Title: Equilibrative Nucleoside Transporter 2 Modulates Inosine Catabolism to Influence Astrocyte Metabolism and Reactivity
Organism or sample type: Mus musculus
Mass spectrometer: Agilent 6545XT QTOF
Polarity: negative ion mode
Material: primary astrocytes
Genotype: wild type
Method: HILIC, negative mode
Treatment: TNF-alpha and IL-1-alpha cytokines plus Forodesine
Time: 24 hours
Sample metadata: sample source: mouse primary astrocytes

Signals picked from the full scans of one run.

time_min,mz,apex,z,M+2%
5.32,445.1,1.7e3,-,-
5.33,565.0,4.8e2,-,-
5.34,347.0,2.6e4,1,-
5.34,385.0,1.2e3,-,-
5.34,369.0,5.0e2,-,-
5.36,141.0,5.4e2,-,-
5.37,154.9,1.3e3,-,-
5.37,59.0,6.8e2,-,-
5.39,190.0,1.1e3,-,-
5.39,165.0,6.2e2,-,-
5.39,229.0,3.6e2,-,-
5.41,178.9,7.4e2,-,-
5.43,232.9,1.1e3,-,-
5.43,330.9,8.9e2,-,-
5.43,314.9,4.9e2,-,-
5.44,194.9,1.4e4,-,-
5.44,176.9,6.7e3,-,-
5.44,292.9,3.6e3,-,-
5.44,354.1,1.1e3,-,-
5.44,414.8,8.9e2,-,-
5.44,334.9,8.1e2,-,-
5.44,216.9,7.4e2,-,-
5.44,296.9,6.7e2,-,-
5.44,158.9,6.1e2,-,-
5.44,314.9,5.1e2,-,-
5.44,260.9,3.8e2,-,-
5.44,79.0,4.1e5,-,-
5.44,97.0,1.3e5,-,-
5.44,236.9,3.2e3,-,-
5.44,278.9,2.4e3,-,-
5.44,63.0,2.2e3,-,-
5.44,174.9,1.1e3,-,-
5.44,254.9,9.2e2,-,-
5.44,390.9,9.1e2,-,-
5.44,156.9,8.3e2,-,-
5.44,99.0,6.5e2,-,-
5.44,199.0,5.4e2,-,-
5.45,428.9,7.7e2,-,-
5.46,234.9,4.5e2,-,-
5.47,524.0,4.3e2,-,-
5.48,426.0,1.9e4,1,-
5.50,322.0,1.1e3,-,-
5.51,85.0,3.8e2,-,-
5.54,167.0,4.4e3,-,-
5.54,185.0,1.6e3,-,-
5.55,140.0,4.8e3,-,-
5.55,238.0,5.2e2,-,-
5.59,338.1,7.9e2,-,-
5.59,73.0,3.7e2,-,-
5.60,73.0,9.0e2,-,-
5.60,117.0,4.9e2,-,-
5.64,81.0,1.3e3,-,-
5.65,101.0,1.5e3,-,-
5.66,147.0,1.5e3,-,-
5.66,103.0,6.0e2,-,-
5.67,726.1,2.4e3,1,-
5.67,362.6,1.6e3,-,-
5.67,363.1,6.0e2,-,-
5.70,403.0,1.7e3,-,-
5.73,168.0,4.2e3,-,-
5.73,242.1,6.5e2,-,-
5.74,87.0,1.3e4,1,-
5.74,111.0,9.3e3,-,-
5.74,59.0,4.8e2,-,-
5.75,610.1,4.3e2,-,-
5.76,85.0,7.1e3,1,-
5.76,112.0,5.1e2,-,-
5.78,191.0,1.3e4,1,-
5.78,295.0,1.7e3,-,-
5.79,129.0,1.9e3,-,-
5.80,174.9,1.3e3,-,-
5.83,592.1,7.4e2,-,-
5.83,337.0,5.1e2,-,-
5.83,294.0,4.6e2,-,-
5.84,155.0,4.0e2,-,-
5.86,165.0,4.4e2,-,-
5.87,173.0,4.8e2,-,-
5.89,579.0,4.9e3,-,-
5.89,194.9,5.1e2,-,-
5.90,320.1,7.1e3,1,-
5.91,302.1,4.4e3,1,-
5.91,240.1,2.0e3,-,-
5.91,110.0,1.5e3,-,-
5.91,216.1,8.8e2,-,-
5.91,426.0,8.3e2,-,-
5.91,217.0,4.1e2,-,-
5.91,158.9,4.1e2,-,-
5.92,506.0,5.1e4,1,1
5.92,543.9,1.3e3,-,-
5.92,588.0,5.3e2,-,-
5.93,528.0,8.5e2,-,-
5.97,273.0,4.0e2,-,-
5.98,174.9,1.4e3,-,-
5.99,234.9,5.5e2,-,-
6.01,592.6,4.6e2,-,-
6.02,435.1,4.3e2,-,-
6.04,79.0,1.4e4,-,-
6.04,436.1,2.0e3,-,-
6.04,259.0,8.3e2,-,-
6.04,422.1,5.1e2,-,-
